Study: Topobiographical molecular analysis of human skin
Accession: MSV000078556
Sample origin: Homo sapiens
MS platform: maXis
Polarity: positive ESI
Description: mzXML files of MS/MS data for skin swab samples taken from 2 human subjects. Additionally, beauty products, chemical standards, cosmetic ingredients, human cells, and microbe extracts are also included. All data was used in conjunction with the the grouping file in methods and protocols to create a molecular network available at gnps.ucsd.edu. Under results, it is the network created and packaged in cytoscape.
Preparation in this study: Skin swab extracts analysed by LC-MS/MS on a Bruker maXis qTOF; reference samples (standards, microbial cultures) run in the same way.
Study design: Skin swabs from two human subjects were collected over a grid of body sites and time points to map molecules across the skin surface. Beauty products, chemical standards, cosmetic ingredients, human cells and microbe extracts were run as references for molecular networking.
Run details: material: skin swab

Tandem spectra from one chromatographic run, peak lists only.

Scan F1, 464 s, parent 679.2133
                     mz  Relative intensity [%]
-----------------------------------------------
               676.4410                     3.5
               367.1306                     3.6
               366.1368                    26.2
               365.1343                   100.0
               339.1066                     4.2
               338.1048                    11.3
               337.1027                    47.0

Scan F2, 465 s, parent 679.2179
                     mz  Relative intensity [%]
-----------------------------------------------
               677.4097                     3.7
               367.1368                     4.8
               366.1378                    24.6
               365.1329                   100.0
               338.1046                    10.0
               337.1038                    57.4

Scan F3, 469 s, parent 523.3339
                     mz  Relative intensity [%]
-----------------------------------------------
               521.3405                   100.0
               521.2084                    77.7
               498.4854                    20.1
               489.3511                    18.0
               480.3881                    18.0
               479.3895                    42.4
               462.8051                    18.0
               283.1739                    33.1
               177.1152                    18.0
               161.0802                    20.9

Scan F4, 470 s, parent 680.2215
                     mz  Relative intensity [%]
-----------------------------------------------
               677.4574                     3.8
               367.1396                     4.3
               366.1367                    23.7
               365.1327                   100.0
               339.0999                     5.0
               338.1057                    10.0
               337.1042                    75.6

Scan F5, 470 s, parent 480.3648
                     mz  Relative intensity [%]
-----------------------------------------------
               435.3629                   100.0
               411.1269                    29.9
               391.3396                    26.4
               267.1355                    42.5
               239.1427                    42.5
               221.1284                    47.1
               171.0978                    39.1
               141.1085                    57.5
               111.0445                    26.4
                97.1017                    27.6

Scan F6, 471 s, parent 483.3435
                     mz  Relative intensity [%]
-----------------------------------------------
               436.3683                    40.9
               435.3722                   100.0
               241.1631                    28.0
               239.2291                    58.1
               227.1271                    36.6
               189.1069                    29.0
               171.1027                    28.0
               141.1171                    44.1
               133.0819                    29.0
               125.0925                    37.6

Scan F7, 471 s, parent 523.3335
                     mz  Relative intensity [%]
-----------------------------------------------
               521.2112                   100.0
               508.4452                    32.0
               507.3988                    30.7
               500.1409                    32.0
               479.3980                    33.3
               337.0958                    36.0
               247.1338                    33.3
               239.2558                    33.3
               228.1297                    30.7
               197.2277                    33.3

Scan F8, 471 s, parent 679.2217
                     mz  Relative intensity [%]
-----------------------------------------------
               366.1365                    18.8
               365.1328                   100.0
               338.1061                    10.4
               337.1028                    35.4

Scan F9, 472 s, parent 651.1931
                     mz  Relative intensity [%]
-----------------------------------------------
               649.4407                     3.9
               356.8439                     3.2
               339.1044                    10.6
               338.1042                    21.6
               337.1996                     3.2
               337.1557                     3.8
               337.1028                   100.0
               336.3698                     4.0
               313.1634                     3.1
               243.2114                     3.1

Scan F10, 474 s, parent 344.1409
                     mz  Relative intensity [%]
-----------------------------------------------
               277.2244                     8.5
               209.1089                     6.8
               181.1169                     7.1
               174.9705                     7.8
               164.0777                    19.4
               163.0732                   100.0
               107.9609                     7.8
               107.0399                     6.5
               105.0315                    24.1

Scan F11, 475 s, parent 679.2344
                     mz  Relative intensity [%]
-----------------------------------------------
               397.2498                     4.2
               366.1382                    18.0
               365.1343                   100.0
               364.4332                     3.2
               338.1052                    13.3
               337.1024                    68.0

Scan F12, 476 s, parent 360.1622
                     mz  Relative intensity [%]
-----------------------------------------------
               164.0763                    10.3
               163.0742                   100.0
               106.0358                     6.1
               105.0311                    17.9

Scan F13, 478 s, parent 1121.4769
                     mz  Relative intensity [%]
-----------------------------------------------
              1001.5007                    33.7
              1000.5110                    34.7
               745.3444                    46.9
               677.3964                    28.6
               599.2866                    40.8
               546.2449                    34.7
               545.2299                    48.0
               269.1509                    30.6
               201.1148                    35.7
               177.0874                   100.0

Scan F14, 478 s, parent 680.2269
                     mz  Relative intensity [%]
-----------------------------------------------
               368.1492                     3.4
               367.1371                     5.6
               366.1370                    20.0
               365.1337                   100.0
               338.1058                    16.4
               337.1028                    72.9
               253.1462                     3.1

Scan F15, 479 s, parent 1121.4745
                     mz  Relative intensity [%]
-----------------------------------------------
              1117.5867                    54.3
              1000.4913                    40.2
               999.4808                    64.2
               800.3808                    40.2
               745.3467                    73.9
               599.2887                    44.6
               366.1420                    43.5
               177.0883                   100.0
               111.0432                    36.9
               105.0313                    36.9

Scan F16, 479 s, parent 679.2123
                     mz  Relative intensity [%]
-----------------------------------------------
               675.4657                     3.7
               367.1352                     9.0
               366.1375                    24.1
               365.1342                   100.0
               338.1053                    17.4
               337.1023                    89.9

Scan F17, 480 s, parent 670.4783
                     mz  Relative intensity [%]
-----------------------------------------------
               667.5109                   100.0
               667.4296                    68.6
               653.4911                    80.0
               630.9713                    65.7
               489.0304                    71.4
               436.4967                    80.0
               261.1065                    68.6
               186.1199                    65.7
               177.0015                    74.2
               134.0840                    60.0

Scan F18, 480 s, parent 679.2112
                     mz  Relative intensity [%]
-----------------------------------------------
               401.8558                     3.3
               367.1379                    11.8
               366.2878                     4.1
               366.1364                    35.3
               365.1330                   100.0
               362.2494                     3.3
               339.1106                     3.4
               338.1102                    12.7
               337.1023                    66.5
               261.1065                     3.8

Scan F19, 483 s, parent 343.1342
                     mz  Relative intensity [%]
-----------------------------------------------
               341.1566                     9.5
               340.3896                     6.1
               309.1972                     5.9
               194.0716                     7.0
               164.0760                    26.2
               163.0735                   100.0
               135.0457                     6.4
               119.0857                     6.1
               106.0344                    20.1
               105.0310                    27.9

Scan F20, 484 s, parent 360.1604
                     mz  Relative intensity [%]
-----------------------------------------------
               217.1602                     3.4
               164.0768                    10.8
               163.0740                   100.0
               162.8350                     3.4
               133.0751                     3.6
               105.0321                    36.8

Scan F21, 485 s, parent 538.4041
                     mz  Relative intensity [%]
-----------------------------------------------
               521.4180                    17.7
               494.4135                    32.3
               493.4061                   100.0
               480.9865                    15.2
               449.3708                    15.2
               337.0992                    31.1
               317.3004                    15.2
               284.1726                    28.0
               283.1716                    31.7
               133.0840                    32.3

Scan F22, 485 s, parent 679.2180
                     mz  Relative intensity [%]
-----------------------------------------------
               677.4423                     4.5
               367.1385                     5.7
               366.1361                    32.6
               365.1332                   100.0
               365.0653                     3.4
               338.1062                     9.9
               337.1031                    66.8

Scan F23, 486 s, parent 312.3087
                     mz  Relative intensity [%]
-----------------------------------------------
               304.0618                    12.0
               291.1796                    12.6
               287.0319                    13.8
               262.0258                    12.0
               229.0706                    16.8
               213.0139                    11.4
               149.0567                   100.0
               105.0299                    23.4

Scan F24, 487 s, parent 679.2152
                     mz  Relative intensity [%]
-----------------------------------------------
               677.4492                     4.0
               368.1390                     3.6
               367.1377                     6.7
               366.1358                    22.0
               365.1328                   100.0
               339.1062                     3.1
               338.1056                     9.0
               337.1030                    65.7

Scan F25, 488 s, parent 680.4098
                     mz  Relative intensity [%]
-----------------------------------------------
               367.1408                     3.7
               366.1365                    28.9
               365.1330                   100.0
               338.1045                     8.9
               337.1019                    55.5
               129.1573                     3.2

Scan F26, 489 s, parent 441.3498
                     mz  Relative intensity [%]
-----------------------------------------------
               307.1762                    33.3
               217.1944                    34.6
               165.1198                    33.3
               149.0944                   100.0
               123.1161                    33.3
               121.0978                    75.3
               119.0831                    53.1
               109.0980                    30.9
               107.0842                    67.9
                91.0498                    29.6

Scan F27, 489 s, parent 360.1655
                     mz  Relative intensity [%]
-----------------------------------------------
               341.2226                     3.5
               233.0722                     3.6
               164.0773                    15.0
               163.0733                   100.0
               105.0313                    36.2

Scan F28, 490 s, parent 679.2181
                     mz  Relative intensity [%]
-----------------------------------------------
               367.1420                     6.0
               366.1365                    21.1
               365.1337                   100.0
               338.1058                    12.4
               337.1028                    54.6

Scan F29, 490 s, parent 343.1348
                     mz  Relative intensity [%]
-----------------------------------------------
               310.2065                     8.2
               290.2003                     8.2
               257.1857                     7.5
               233.2360                     8.2
               177.1628                     9.3
               164.0777                    20.2
               163.0726                   100.0
               141.1101                     7.8
               111.0759                     7.8
               105.0325                    45.1

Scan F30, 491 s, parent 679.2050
                     mz  Relative intensity [%]
-----------------------------------------------
               366.1346                    30.9
               365.1327                   100.0
               338.1075                    14.8
               337.1031                    47.1
               227.1229                     3.0

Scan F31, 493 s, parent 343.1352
                     mz  Relative intensity [%]
-----------------------------------------------
               341.2633                     5.3
               341.1972                    13.1
               327.1940                     5.9
               305.1761                     7.2
               255.1876                     7.8
               164.0762                    20.9
               163.0733                   100.0
               149.0577                     7.8
               142.1181                     8.7
               105.0320                    53.0

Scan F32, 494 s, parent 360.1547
                     mz  Relative intensity [%]
-----------------------------------------------
               165.0808                     4.4
               164.0774                    10.8
               163.0740                   100.0
               106.0342                     5.2
               105.0312                    27.8

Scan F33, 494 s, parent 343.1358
                     mz  Relative intensity [%]
-----------------------------------------------
               341.2631                     5.0
               341.2350                     8.0
               205.1234                     4.9
               191.0754                     5.0
               177.1153                     4.9
               164.0772                    18.3
               163.9443                     5.4
               163.0734                   100.0
               109.1006                     4.7
               105.0317                    25.8

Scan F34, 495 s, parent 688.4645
                     mz  Relative intensity [%]
-----------------------------------------------
               654.4596                    30.9
               653.4575                    61.9
               484.3704                    23.7
               483.3679                    93.8
               416.2356                    23.4
               415.2292                   100.0
               397.2196                    81.4
               228.1279                    20.3
               227.1256                    73.5
                97.1002                    19.2

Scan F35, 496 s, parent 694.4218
                     mz  Relative intensity [%]
-----------------------------------------------
               691.5009                    70.0
               691.4493                    67.5
               531.3099                    62.5
               505.3528                    62.5
               477.3706                    57.5
               381.1154                   100.0
               353.0751                    95.0
               321.1087                    60.0
               229.0047                    62.5
               227.1252                    57.5

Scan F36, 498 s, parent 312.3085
                     mz  Relative intensity [%]
-----------------------------------------------
               297.1852                    16.5
               287.0424                    18.0
               275.2059                    19.4
               158.9577                    15.8
               151.1060                    16.5
               149.0583                   100.0
               139.1146                    16.5
               116.1040                    15.8
               107.0894                    16.5
               105.0321                    28.1

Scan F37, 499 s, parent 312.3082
                     mz  Relative intensity [%]
-----------------------------------------------
               310.3094                    12.1
               310.2049                    13.3
               273.2107                    13.9
               179.0015                    12.7
               172.1680                    13.3
               158.9651                    12.7
               149.0583                   100.0
               139.9898                    16.8
               131.9904                    12.1
               105.0309                    13.3

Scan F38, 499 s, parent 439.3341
                     mz  Relative intensity [%]
-----------------------------------------------
               259.2562                    52.0
               227.1371                    64.0
               223.1338                    48.0
               149.0931                    84.0
               123.1156                   100.0
               121.0682                    44.0
               119.0789                    44.0
               111.0844                    58.0
               100.0850                    54.0
                95.0858                    52.0

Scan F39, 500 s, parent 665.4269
                     mz  Relative intensity [%]
-----------------------------------------------
               630.4871                    58.6
               599.4178                    63.5
               591.1193                    70.8
               413.8448                    65.9
               366.1341                    63.5
               353.0781                    92.7
               322.1035                    56.1
               191.1579                    63.5
               175.1311                   100.0
               105.0275                    63.5

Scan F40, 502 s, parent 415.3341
                     mz  Relative intensity [%]
-----------------------------------------------
               413.2908                    72.3
               401.2153                    66.0
               315.0665                    46.8
               260.9234                    53.2
               257.1763                    48.9
               211.1437                    57.4
               201.1281                    53.2
               178.0956                    46.8
               107.9640                   100.0
               107.0872                    46.8

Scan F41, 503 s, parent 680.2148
                     mz  Relative intensity [%]
-----------------------------------------------
               367.1331                     3.1
               366.1359                    28.5
               365.1331                   100.0
               338.1050                    11.6
               337.1036                    51.9

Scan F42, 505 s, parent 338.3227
                     mz  Relative intensity [%]
-----------------------------------------------
               321.3154                   100.0
               321.2692                    32.3
               254.2515                    44.8
               209.1897                    27.1
               156.1378                    27.1
               149.1324                    38.5
               135.1174                    35.4
               113.0819                    27.1
               109.1024                    52.1
               100.0731                    28.1

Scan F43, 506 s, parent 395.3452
                     mz  Relative intensity [%]
-----------------------------------------------
               247.2364                    68.2
               241.1928                    98.4
               213.1593                    63.5
               188.1488                    66.7
               179.1851                    71.4
               177.0906                    61.9
               173.1313                    74.6
               147.1143                    58.7
               145.0994                   100.0
               131.0852                    63.5

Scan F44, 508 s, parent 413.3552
                     mz  Relative intensity [%]
-----------------------------------------------
               396.3696                    19.6
               395.3647                   100.0
               185.1285                    16.5
               177.1278                    16.5
               177.0900                    16.9
               173.1283                    29.4
               159.1125                    16.5
               145.0995                    17.3
               129.0695                    18.0
               117.0670                    15.7

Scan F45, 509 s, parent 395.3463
                     mz  Relative intensity [%]
-----------------------------------------------
               255.2068                    62.2
               247.2361                    34.6
               177.0879                    35.4
               159.1115                    33.9
               147.1156                    33.9
               145.0984                   100.0
               133.1000                    55.9
               131.0858                    36.2
               107.0845                    39.4
               105.0672                    37.0

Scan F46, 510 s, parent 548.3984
                     mz  Relative intensity [%]
-----------------------------------------------
               542.8922                    37.9
               542.3839                    36.8
               540.4126                   100.0
               539.9097                    93.7
               337.1048                    63.8
               298.7356                    24.7
               295.2201                    40.8
               231.1947                    32.2
               173.1519                    38.5
               115.1093                    24.7

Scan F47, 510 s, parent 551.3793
                     mz  Relative intensity [%]
-----------------------------------------------
               549.4247                    39.6
               548.9301                    56.4
               542.8835                    86.1
               540.9119                    44.6
               540.4167                    69.3
               539.9091                    73.3
               369.2580                    38.6
               295.2237                   100.0
               173.1515                    48.5
               117.0883                    38.6

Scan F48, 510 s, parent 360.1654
                     mz  Relative intensity [%]
-----------------------------------------------
               321.0997                     3.3
               203.0302                     3.4
               181.0957                     3.4
               164.0770                    12.7
               163.0728                   100.0
               135.0457                     3.2
               120.0858                     3.6
               106.0344                     3.6
               105.0317                    32.4

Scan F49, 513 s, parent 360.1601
                     mz  Relative intensity [%]
-----------------------------------------------
               358.2881                     4.3
               329.7053                     4.2
               237.1144                     4.3
               225.1459                     3.7
               178.0956                     3.8
               164.0784                    11.7
               163.0737                   100.0
               149.0212                     3.5
               113.0417                     4.0
               105.0321                    35.5

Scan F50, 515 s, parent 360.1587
                     mz  Relative intensity [%]
-----------------------------------------------
               281.0945                     3.9
               236.9735                     3.1
               164.0774                    10.1
               163.0744                   100.0
               107.9655                     4.2
               106.0364                     4.6
               105.0321                    31.7

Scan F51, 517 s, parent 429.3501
                     mz  Relative intensity [%]
-----------------------------------------------
               427.2937                    53.5
               424.3945                    46.4
               411.3625                   100.0
               329.3153                    55.3
               252.0465                    44.6
               225.2234                    44.6
               131.0820                    82.2
               123.1226                    51.8
               107.0831                    67.8
                91.0497                    42.8

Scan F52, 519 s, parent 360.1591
                     mz  Relative intensity [%]
-----------------------------------------------
               164.0756                    15.1
               163.0735                   100.0
               107.9607                     3.1
               106.0350                     3.5
               105.0314                    26.0

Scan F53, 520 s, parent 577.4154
                     mz  Relative intensity [%]
-----------------------------------------------
               571.9152                    45.9
               571.4056                    52.4
               569.9339                    54.9
               569.4351                   100.0
               568.9276                    95.9
               367.1520                    45.9
               365.1313                    39.3
               337.1036                    90.9
               261.1084                    57.3
               173.1527                    32.8

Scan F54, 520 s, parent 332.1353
                     mz  Relative intensity [%]
-----------------------------------------------
               229.0438                     5.5
               184.8893                     4.8
               183.1375                     5.2
               150.0607                    16.4
               149.0576                   100.0
               117.0678                     5.5
               107.0358                     4.8
               106.0365                     5.2
               105.0317                    19.5

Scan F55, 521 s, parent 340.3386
                     mz  Relative intensity [%]
-----------------------------------------------
               338.1055                   100.0
               170.9622                     6.0
               164.0791                     6.2
               163.0735                    68.0
               149.0964                     4.7
               134.9995                     4.7
               129.9834                     6.2
               118.0637                     5.8
               105.0316                    25.0
               100.0730                     4.7

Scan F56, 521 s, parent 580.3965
                     mz  Relative intensity [%]
-----------------------------------------------
               578.4438                    46.6
               577.9464                    78.6
               577.4490                   100.0
               571.9092                    25.2
               571.4069                    22.8
               569.9372                    25.2
               569.4301                    59.2
               173.1513                    32.5
               117.0900                    23.3
               115.1106                    22.8

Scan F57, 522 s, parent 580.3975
                     mz  Relative intensity [%]
-----------------------------------------------
               578.4457                    95.8
               577.9470                    94.0
               577.4457                    81.3
               571.9107                    60.3
               571.4111                    74.7
               569.9332                    42.2
               569.4328                   100.0
               568.9308                    44.6
               173.1508                    43.4
               115.1091                    44.0

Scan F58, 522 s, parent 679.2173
                     mz  Relative intensity [%]
-----------------------------------------------
               677.4460                     4.3
               366.1363                    24.7
               365.1329                   100.0
               338.1041                    10.0
               337.1028                    45.0

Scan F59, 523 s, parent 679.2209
                     mz  Relative intensity [%]
-----------------------------------------------
               367.1414                     3.9
               366.1359                    19.5
               365.1333                   100.0
               338.1057                    11.2
               337.1019                    38.6

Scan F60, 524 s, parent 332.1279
                     mz  Relative intensity [%]
-----------------------------------------------
               315.2007                     4.4
               288.8811                     5.3
               195.1228                     5.3
               150.0603                    23.2
               149.0578                   100.0
               107.9717                     4.9
               106.0344                     4.9
               105.0309                    30.2
